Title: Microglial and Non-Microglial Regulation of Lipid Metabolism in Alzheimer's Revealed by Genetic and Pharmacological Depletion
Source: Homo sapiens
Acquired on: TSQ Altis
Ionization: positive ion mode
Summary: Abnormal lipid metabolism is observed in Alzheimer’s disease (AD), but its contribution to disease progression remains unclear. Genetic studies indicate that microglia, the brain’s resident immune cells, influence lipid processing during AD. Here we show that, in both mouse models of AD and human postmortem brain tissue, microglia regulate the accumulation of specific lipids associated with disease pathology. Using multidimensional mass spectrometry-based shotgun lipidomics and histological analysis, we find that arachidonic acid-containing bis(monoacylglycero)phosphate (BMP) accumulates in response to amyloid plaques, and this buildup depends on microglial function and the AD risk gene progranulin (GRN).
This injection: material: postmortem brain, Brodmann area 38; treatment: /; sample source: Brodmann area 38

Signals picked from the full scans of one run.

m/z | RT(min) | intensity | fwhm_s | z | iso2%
753.1 | 5.88 | 6.3e5 | 6 | - | -
858.3 | 5.88 | 4.5e5 | 7 | - | -
857.4 | 5.88 | 4.4e5 | 31 | - | -
761.7 | 5.88 | 4.3e5 | 55 | - | -
859.3 | 5.88 | 4.1e5 | 17 | - | -
890.2 | 5.88 | 3.8e5 | 6 | - | -
713.9 | 5.89 | 8.5e5 | 14 | - | -
657.5 | 5.89 | 6.4e5 | 26 | - | -
658.6 | 5.89 | 5.5e5 | 30 | - | -
686.8 | 5.89 | 5.3e5 | 22 | - | -
993.8 | 5.89 | 4.0e5 | 23 | 1 | -
716.2 | 5.89 | 3.8e5 | 24 | - | -
669.5 | 5.91 | 1.5e6 | 63 | - | -
607.4 | 5.91 | 7.0e5 | 30 | - | -
668.4 | 5.91 | 6.7e5 | 4 | - | -
756.4 | 5.91 | 5.0e5 | 11 | - | -
690.9 | 5.91 | 4.7e5 | 28 | - | -
824.0 | 5.91 | 3.8e5 | 9 | - | -
758.2 | 5.92 | 9.1e5 | 47 | - | -
605.1 | 5.92 | 7.1e5 | 26 | - | -
760.2 | 5.92 | 6.9e5 | 6 | - | -
604.3 | 5.92 | 4.9e5 | 6 | - | -
644.3 | 5.92 | 4.8e5 | 12 | - | -
624.7 | 5.92 | 4.7e5 | 14 | - | -
963.8 | 5.92 | 4.5e5 | 19 | - | -
849.8 | 5.92 | 4.3e5 | 16 | - | -
755.0 | 5.93 | 7.0e5 | 10 | - | -
890.5 | 5.93 | 6.8e5 | 11 | 1 | -
649.3 | 5.93 | 6.1e5 | 14 | - | -
723.9 | 5.93 | 6.0e5 | 19 | - | -
776.2 | 5.93 | 5.0e5 | 12 | - | -
710.9 | 5.93 | 4.9e5 | 9 | - | -
702.5 | 5.93 | 4.8e5 | 3 | - | -
852.5 | 5.93 | 4.2e5 | 15 | - | -
710.1 | 5.93 | 3.9e5 | 9 | - | -
943.8 | 5.93 | 3.8e5 | 32 | - | -
674.3 | 5.95 | 1.2e6 | 11 | - | -
688.8 | 5.95 | 7.0e5 | 42 | - | -
665.3 | 5.95 | 6.6e5 | 10 | - | -
959.4 | 5.95 | 4.3e5 | 6 | - | -
638.2 | 5.95 | 3.9e5 | 8 | - | -
701.3 | 5.95 | 3.9e5 | 4 | - | -
696.0 | 5.96 | 7.4e5 | 9 | - | -
699.3 | 5.96 | 7.0e5 | 40 | - | -
676.4 | 5.96 | 6.1e5 | 38 | - | -
616.2 | 5.96 | 4.7e5 | 12 | - | -
840.3 | 5.96 | 4.4e5 | 9 | 1 | -
618.2 | 5.96 | 4.2e5 | 18 | - | -
603.9 | 5.96 | 4.0e5 | 14 | - | -
727.9 | 5.96 | 3.8e5 | 6 | - | -
660.6 | 5.97 | 8.9e5 | 9 | - | -
725.3 | 5.97 | 7.0e5 | 18 | - | -
659.8 | 5.97 | 6.5e5 | 22 | - | -
687.3 | 5.97 | 5.7e5 | 22 | - | -
655.4 | 5.97 | 4.2e5 | 7 | - | -
886.4 | 5.97 | 4.0e5 | 20 | 1 | -
693.5 | 5.99 | 7.1e5 | 11 | - | -
671.4 | 5.99 | 6.4e5 | 49 | - | -
672.8 | 5.99 | 4.6e5 | 64 | - | -
640.7 | 5.99 | 4.2e5 | 10 | - | -
860.9 | 5.99 | 3.9e5 | 6 | - | -
673.7 | 6.00 | 8.3e5 | 18 | - | -
808.1 | 6.00 | 4.4e5 | 12 | - | -
779.7 | 6.01 | 8.4e5 | 35 | - | -
608.0 | 6.01 | 5.6e5 | 34 | - | -
750.7 | 6.01 | 5.4e5 | 30 | - | -
642.3 | 6.01 | 4.8e5 | 33 | - | -
777.9 | 6.01 | 4.6e5 | 16 | - | -
784.4 | 6.01 | 4.6e5 | 12 | - | -
702.1 | 6.01 | 3.7e5 | 32 | - | -
782.1 | 6.03 | 6.8e5 | 10 | - | -
968.2 | 6.03 | 4.6e5 | 4 | - | -
703.0 | 6.03 | 4.6e5 | 11 | - | -
621.9 | 6.03 | 4.3e5 | 10 | - | -
645.9 | 6.03 | 4.1e5 | 18 | - | -
728.8 | 6.04 | 1.2e6 | 3 | - | -
670.1 | 6.04 | 9.6e5 | 13 | - | -
653.4 | 6.04 | 9.2e5 | 19 | - | -
625.8 | 6.04 | 8.0e5 | 14 | - | -
635.6 | 6.04 | 5.8e5 | 20 | - | -
785.2 | 6.04 | 4.6e5 | 8 | - | -
848.2 | 6.04 | 4.4e5 | 20 | - | -
601.7 | 6.04 | 4.3e5 | 11 | - | -
720.9 | 6.04 | 4.3e5 | 5 | - | -
750.0 | 6.04 | 4.2e5 | 14 | - | -
928.2 | 6.04 | 3.8e5 | 24 | - | -
665.0 | 6.05 | 9.0e5 | 12 | - | -
705.3 | 6.05 | 6.6e5 | 9 | - | -
618.4 | 6.05 | 6.1e5 | 15 | 1 | -
631.0 | 6.05 | 5.8e5 | 12 | - | -
663.5 | 6.05 | 5.1e5 | 17 | - | -
770.0 | 6.05 | 5.0e5 | 6 | - | -
749.0 | 6.05 | 5.0e5 | 15 | - | -
620.3 | 6.05 | 4.8e5 | 13 | - | -
694.2 | 6.07 | 9.9e5 | 11 | - | -
622.8 | 6.07 | 5.9e5 | 38 | - | -
615.0 | 6.07 | 4.5e5 | 17 | - | -
732.9 | 6.08 | 8.6e5 | 15 | - | -
641.1 | 6.08 | 6.9e5 | 49 | - | -
639.3 | 6.08 | 6.8e5 | 9 | - | -
